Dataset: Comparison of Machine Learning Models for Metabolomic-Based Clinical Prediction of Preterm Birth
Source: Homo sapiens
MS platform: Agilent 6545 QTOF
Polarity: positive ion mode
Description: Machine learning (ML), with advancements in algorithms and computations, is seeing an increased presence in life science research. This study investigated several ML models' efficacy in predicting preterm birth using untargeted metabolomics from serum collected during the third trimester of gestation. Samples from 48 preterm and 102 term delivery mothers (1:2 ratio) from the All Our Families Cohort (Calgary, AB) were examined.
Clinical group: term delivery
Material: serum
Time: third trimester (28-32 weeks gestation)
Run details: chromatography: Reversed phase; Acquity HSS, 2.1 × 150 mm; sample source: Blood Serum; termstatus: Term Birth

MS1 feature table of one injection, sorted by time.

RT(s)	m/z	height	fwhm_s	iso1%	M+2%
590	373.197	1.0e3	5	-	-
591	437.194	2.1e3	5	24	-
591	202.590	1.5e3	4	29	-
591	391.163	3.7e3	4	18	-
591	532.360	1.0e3	12	-	-
591	767.511	3.3e3	11	35	-
591	311.197	2.8e3	3	17	-
591	395.751	1.3e3	12	-	-
591	263.197	9.3e2	7	-	-
592	379.207	8.5e2	4	-	-
592	737.499	8.0e2	8	-	-
593	510.347	1.3e3	12	-	-
593	515.312	9.6e2	3	-	-
593	240.098	8.3e2	5	-	-
593	508.337	1.3e3	6	-	-
593	580.290	1.0e3	5	-	-
593	603.296	8.9e2	4	-	-
593	530.320	7.9e2	4	35	-
594	586.307	9.6e2	4	-	-
594	339.213	3.8e3	4	19	-
594	271.187	2.2e3	4	21	-
594	297.146	1.3e3	4	-	-
595	434.224	3.8e3	3	20	-
595	381.223	1.2e3	6	27	-
595	437.210	1.0e3	3	-	-
595	509.845	2.2e3	13	19	-
596	158.962	3.7e3	21	-	-
596	718.528	1.0e3	11	-	-
596	365.192	1.0e3	5	-	-
596	512.323	4.0e3	13	21	-
596	723.485	5.1e3	11	32	-
597	437.194	1.0e3	3	-	-
597	405.186	8.2e2	3	-	-
597	546.353	6.3e3	4	21	-
597	512.825	2.0e3	14	-	-
597	568.335	1.9e3	4	32	-
597	292.654	1.7e3	4	29	-
597	315.193	1.6e3	5	24	-
597	280.190	1.6e3	4	18	-
597	373.236	1.2e3	11	45	-
598	489.338	3.8e3	7	31	-
598	317.207	1.5e3	7	-	-
598	142.976	9.2e2	16	-	-
598	310.155	1.8e3	4	25	31
598	84.959	1.6e3	18	-	-
598	294.205	1.0e3	4	-	-
598	651.409	8.9e2	14	71	-
598	304.654	8.1e2	4	-	-
598	161.096	7.9e2	4	-	-
599	276.158	5.4e3	4	-	-
599	299.161	3.3e3	4	18	-
599	370.257	1.2e3	4	25	-
599	185.588	1.2e3	4	-	-
599	592.335	1.0e3	4	-	-
599	570.354	2.7e3	4	31	-
599	348.132	1.3e3	4	-	-
600	629.396	1.4e3	12	61	-
600	101.950	1.2e3	17	-	-
600	141.958	8.7e2	20	-	-
600	423.197	2.7e3	6	23	-
600	487.832	2.2e3	11	-	-
601	490.310	5.1e3	10	53	-
601	437.212	3.9e3	3	17	-
601	498.255	8.3e2	4	39	-
602	246.623	4.1e3	4	24	-
602	488.334	1.2e3	11	-	-
602	269.208	2.8e3	6	12	-
602	331.187	2.7e3	4	24	-
602	674.502	1.1e3	10	-	-
602	157.083	1.0e3	17	-	-
602	534.360	7.8e2	6	-	-
602	313.234	1.3e3	7	-	-
602	495.292	8.2e2	4	-	-
603	607.383	1.8e3	14	58	-
603	504.306	1.1e3	3	49	-
603	468.297	4.9e3	13	42	-
603	523.250	3.0e3	9	-	-
603	465.819	2.0e3	15	56	-
603	327.192	1.8e3	4	24	-
603	257.150	1.1e3	3	-	-
603	604.905	9.3e2	10	-	-
604	679.458	5.8e3	10	30	-
604	329.207	2.1e3	4	-	-
604	349.161	8.9e2	2	-	-
604	467.260	5.1e3	6	20	-
605	603.297	2.8e3	8	24	-
605	962.591	1.2e3	5	47	-
605	298.144	1.9e3	7	34	-
605	534.293	1.9e3	6	-	-
605	296.145	1.6e3	7	34	-
605	597.279	8.8e2	8	-	-
606	580.290	2.6e3	7	-	-
606	526.302	1.7e3	4	49	-
606	523.297	1.5e3	5	50	-
606	522.795	1.4e3	4	56	-
606	799.980	1.2e3	5	83	-
606	595.255	1.1e3	6	-	-
606	762.977	3.3e3	3	83	-
606	524.298	3.1e3	4	50	-
606	276.633	1.7e3	6	-	-
606	913.604	9.7e2	7	52	-
606	269.643	9.5e2	4	-	-
606	771.964	8.6e2	3	83	-
606	297.146	4.5e3	6	37	-
606	295.643	1.5e3	6	-	-
606	459.246	1.1e3	6	27	-
606	280.170	8.6e2	6	-	-
606	275.633	8.1e2	6	-	-
607	787.985	8.3e2	4	77	-
607	808.473	8.3e2	5	-	-
607	549.305	8.1e2	4	59	-
608	540.319	3.9e3	5	40	-
608	292.654	4.8e3	6	30	-
608	790.994	2.2e3	4	91	-
608	214.216	2.7e3	4	15	-
608	445.311	1.5e3	8	-	-
609	582.892	1.1e3	15	-	-
609	480.307	9.1e2	4	-	-
609	98.984	2.7e3	4	-	-
609	301.640	1.1e3	5	36	-
610	585.370	2.0e3	14	65	-
610	307.166	1.0e3	5	-	-
610	312.228	8.1e2	4	-	-
610	309.181	4.9e3	5	16	-
611	140.068	2.9e3	6	-	-
611	869.578	1.1e3	12	44	-
611	444.307	1.0e3	12	31	-
611	630.476	9.7e2	10	-	-
612	523.249	1.5e3	7	32	-
612	605.328	1.5e3	3	29	-
612	635.432	5.2e3	10	-	-
612	446.284	5.1e3	11	46	-
613	365.192	6.5e3	5	17	-
613	443.806	2.3e3	10	-	-
613	525.265	1.8e3	7	-	-
613	377.192	1.8e3	6	-	-
613	636.435	1.4e3	10	22	-
614	280.654	3.3e3	5	28	-
614	563.357	2.9e3	13	-	-
614	560.879	1.6e3	13	63	-
615	319.223	4.1e3	5	19	-
615	321.240	1.6e3	6	25	-
615	563.858	1.7e3	12	35	-
616	570.353	1.0e3	4	36	-
617	280.190	1.2e3	4	-	-
617	539.367	1.1e3	12	40	-
617	263.197	1.0e3	20	-	-
617	323.218	1.0e3	6	-	-
618	424.271	4.7e3	10	40	-
618	125.985	2.6e3	68	-	-
618	421.792	1.6e3	10	64	-
618	611.302	2.2e3	8	27	-
618	825.552	1.7e3	12	-	-
618	243.135	1.4e3	6	-	-
618	541.342	3.9e3	14	-	-
619	204.138	4.1e3	4	16	-
619	372.272	1.3e3	4	23	-
619	203.599	1.1e3	4	26	-
619	293.208	3.0e3	6	19	-
619	281.210	9.7e2	4	-	-
620	538.866	2.2e3	11	-	-
620	541.843	2.1e3	14	12	-
620	665.441	1.1e3	4	32	-
620	591.406	3.4e3	9	-	-
620	331.223	1.7e3	6	24	-
620	253.106	1.2e3	3	-	-
621	502.288	2.8e3	4	21	-
621	259.631	2.1e3	3	20	-
621	507.291	8.4e2	4	-	-
621	542.346	8.1e2	11	-	-
621	592.409	9.5e2	9	-	-
621	586.450	7.8e2	11	-	-
622	621.416	1.6e3	4	30	-
622	178.088	1.3e3	3	-	-
622	235.169	5.1e3	4	15	-
622	438.296	1.3e3	4	-	-
622	572.435	8.7e2	5	38	-
623	331.187	3.8e3	3	20	-
623	194.593	2.2e3	4	-	-
623	658.417	9.4e2	13	-	-
623	519.331	4.2e3	14	50	-
623	577.392	2.7e3	4	27	-
623	516.853	1.8e3	13	-	-
623	249.184	1.8e3	4	-	-
623	335.181	9.6e2	4	-	-
623	425.278	8.8e2	11	-	-
623	240.231	8.7e2	5	-	-
623	399.174	8.6e2	4	-	-
624	333.144	8.1e2	3	-	-
624	533.364	4.8e3	4	23	-
624	402.258	2.6e3	14	43	-
624	285.203	1.4e3	4	-	-
624	367.244	1.1e3	3	-	-
625	285.152	3.9e3	4	29	-
625	513.340	3.6e3	4	27	-
625	528.408	1.6e3	4	30	-
625	294.139	8.9e2	4	38	-
625	576.409	3.8e3	3	-	-
625	575.314	2.2e3	3	30	-
625	569.300	2.1e3	4	30	-
625	587.270	8.5e2	3	-	-
625	289.640	3.7e3	5	36	-
625	484.382	2.2e3	4	-	-
625	612.322	1.9e3	4	32	-
625	606.306	1.1e3	7	-	-
625	550.314	8.0e2	5	63	-
626	489.338	6.6e3	4	20	4
626	104.106	3.1e3	5	-	-
626	517.354	1.2e3	14	-	-
626	781.526	2.8e3	11	33	-
626	290.639	1.7e3	6	-	-
626	629.313	1.0e3	5	30	-
626	776.570	9.2e2	9	44	-
626	140.068	3.3e3	6	-	-
626	482.359	1.4e3	6	27	-
626	513.243	1.3e3	4	31	-
627	291.192	3.5e3	4	16	-
627	247.226	1.4e3	4	-	-
627	440.357	2.0e3	4	25	-
627	623.299	1.7e3	7	-	-
627	288.640	1.1e3	6	37	-
627	341.207	8.8e2	8	-	-
627	298.346	7.9e2	35	-	-
627	291.251	1.3e3	4	-	-
627	281.656	9.5e2	5	-	-
627	636.905	8.5e2	14	-	-
627	480.343	8.4e2	5	-	-
628	451.228	3.5e3	3	22	-
628	308.278	1.4e3	5	-	-
628	396.330	1.6e3	5	-	-
628	533.148	1.1e3	3	-	-
628	352.304	1.4e3	4	30	-
629	327.249	2.4e3	5	16	-
629	545.378	1.8e3	3	33	-
629	636.404	1.2e3	14	-	-
630	249.124	2.4e3	4	28	-
630	504.346	1.5e3	7	30	-
630	300.089	1.2e3	4	-	-
630	175.111	1.1e3	4	-	-
630	418.739	9.8e2	3	65	-
630	459.294	5.0e3	3	23	7
630	277.179	2.9e3	4	19	-
630	199.093	2.2e3	4	32	-
630	503.257	1.6e3	3	23	-
630	259.063	1.4e3	3	-	-
630	318.062	1.1e3	4	-	-
630	178.580	1.1e3	4	-	-
630	497.242	9.6e2	4	-	-
631	575.332	6.7e3	3	27	-
631	203.106	3.3e3	3	12	-
631	57.069	2.0e3	4	-	-
631	367.148	1.3e3	4	-	-
631	441.283	9.2e2	4	-	-
631	315.135	6.5e3	4	16	7
631	361.130	9.3e2	4	-	-
631	669.416	8.1e2	4	42	-
631	497.318	4.8e3	12	-	-
632	614.391	1.7e3	13	67	-
632	547.379	2.0e3	9	-	-
632	379.207	1.2e3	5	-	-
633	495.341	1.3e3	10	34	-
633	625.390	1.3e3	4	31	-
633	497.819	2.6e3	11	35	-
634	494.840	2.2e3	13	20	-
634	611.913	9.8e2	14	64	-
634	737.500	3.2e3	10	34	11
634	321.239	1.4e3	5	-	-
635	581.364	1.7e3	3	38	-
635	313.213	1.4e3	5	-	-
635	380.244	9.3e2	9	-	-
635	507.291	8.3e2	4	-	-
636	463.265	8.3e2	4	-	-
636	537.338	2.8e3	3	22	-
636	315.228	9.2e2	10	-	-
637	592.378	2.3e3	13	27	-
637	472.827	2.2e3	13	-	-
638	493.312	3.1e3	3	30	-
638	475.305	4.8e3	11	43	-
638	366.137	7.9e2	9	-	-
638	361.234	4.5e3	4	17	-
638	449.285	3.1e3	3	26	-
638	142.976	9.5e2	50	-	-
638	405.259	3.2e3	4	22	-
638	317.208	3.2e3	4	21	-
638	399.197	2.0e3	4	28	-
639	589.900	1.2e3	13	69	-
639	236.164	4.0e3	3	20	-
639	464.312	1.5e3	6	-	-
639	473.328	1.1e3	14	-	-
639	355.222	8.4e2	6	-	-
639	592.879	1.2e3	13	-	-
640	277.179	6.6e3	3	15	-
640	399.249	6.3e3	3	15	-
640	262.143	2.0e3	4	19	-
640	161.096	1.0e3	4	-	-
640	178.580	3.4e3	4	21	-
640	199.093	1.7e3	4	26	-
641	451.228	1.1e3	7	27	-
641	365.135	4.0e3	8	-	-
641	283.223	2.1e3	7	-	-
641	101.950	1.3e3	42	-	-
642	567.887	1.3e3	13	-	-
642	140.951	1.6e3	73	-	-
643	311.197	2.0e3	7	-	-
643	693.474	3.1e3	10	31	8
643	293.173	9.0e2	3	-	-
643	503.353	8.8e2	6	-	-
643	568.388	7.9e2	13	51	-
644	371.275	1.4e3	14	-	-
644	570.364	2.5e3	14	58	-
645	349.270	8.1e2	6	-	-
645	450.814	1.9e3	13	19	-
645	332.138	9.4e2	4	-	-
646	453.291	4.2e3	12	47	-
646	508.374	8.2e2	7	-	-
646	331.187	5.2e3	4	16	-
647	465.244	2.2e3	6	28	-
647	281.171	2.0e3	5	21	-
647	451.315	1.0e3	11	-	-
647	665.424	8.9e2	13	-	-
648	335.124	1.6e3	4	25	-
649	548.352	3.2e3	12	22	-
649	546.375	1.0e3	12	-	-
649	567.348	2.7e3	4	28	-
650	548.853	1.6e3	12	-	-
650	545.874	1.6e3	13	26	-
651	295.165	9.9e2	6	-	-
652	409.197	2.3e3	4	28	-
652	431.278	2.8e3	12	46	-
653	649.447	1.7e3	11	37	-
653	428.800	1.1e3	11	-	-
653	643.411	1.1e3	13	64	-
653	379.187	5.0e3	3	20	-
654	429.302	7.9e2	8	-	-
654	389.265	9.6e2	7	-	-
654	354.262	7.8e2	3	-	-
655	269.246	1.2e3	4	-	-
655	351.249	1.1e3	5	-	-
655	567.348	1.6e3	3	32	-
655	309.205	9.1e2	4	-	-
655	140.067	1.5e3	4	-	-
655	695.395	1.3e3	2	40	-
655	839.568	1.0e3	10	-	-
655	490.335	1.0e3	3	33	-
655	239.130	8.8e2	4	-	-
655	517.274	8.6e2	2	-	-
656	339.157	3.6e3	4	16	39
656	465.244	6.6e3	4	21	-
656	369.127	1.9e3	2	17	-
656	523.861	1.5e3	14	62	-
657	57.069	1.3e3	4	-	-
657	200.083	1.0e3	4	-	-
657	363.110	8.8e2	5	-	-
657	383.203	8.8e2	3	-	-
657	317.114	8.1e2	6	-	-
658	324.216	3.3e3	5	-	-
658	205.086	9.8e2	5	-	-
659	526.338	2.5e3	14	65	-
659	409.197	2.1e3	5	23	-
659	411.092	1.8e3	4	31	24
659	393.223	8.5e2	5	-	-
661	621.398	1.2e3	13	31	-
661	315.228	2.0e3	9	-	-
662	621.900	8.8e2	13	-	-
662	379.186	5.8e3	5	18	-
662	69.994	5.1e3	140	-	-
662	795.542	1.1e3	11	50	-
663	331.187	5.8e3	4	16	-
663	353.207	2.5e3	4	25	-
663	547.379	1.3e3	4	-	-
664	409.265	1.6e3	12	-	-
664	349.176	6.6e3	4	18	-
664	501.848	1.6e3	12	-	-
664	504.325	2.7e3	13	61	-
665	503.353	2.0e3	4	-	-
665	124.964	1.3e3	111	-	-
665	498.398	8.8e2	4	-	-
665	502.349	8.9e2	12	-	-
665	327.229	6.0e3	4	19	-
665	605.421	1.4e3	9	-	-
665	331.223	1.3e3	5	23	-
666	319.223	2.4e3	7	21	-
666	599.385	1.3e3	14	68	-
666	459.327	3.2e3	4	22	-
667	596.908	9.3e2	11	-	-
667	157.083	1.3e3	80	-	-
667	415.301	5.2e3	4	21	-
668	166.070	8.0e2	4	-	-
668	186.583	1.7e3	3	26	-
669	297.239	1.8e3	11	-	-
670	465.244	1.0e3	4	29	-
672	751.515	1.2e3	11	-	-
672	574.894	9.0e2	14	-	-
673	479.835	1.4e3	11	-	-
673	482.814	1.2e3	14	53	-
673	201.975	1.1e3	91	-	-
673	361.176	1.7e3	6	21	-
674	482.314	3.1e3	9	-	-
674	581.364	1.5e3	7	34	-
674	545.306	9.2e2	4	-	-
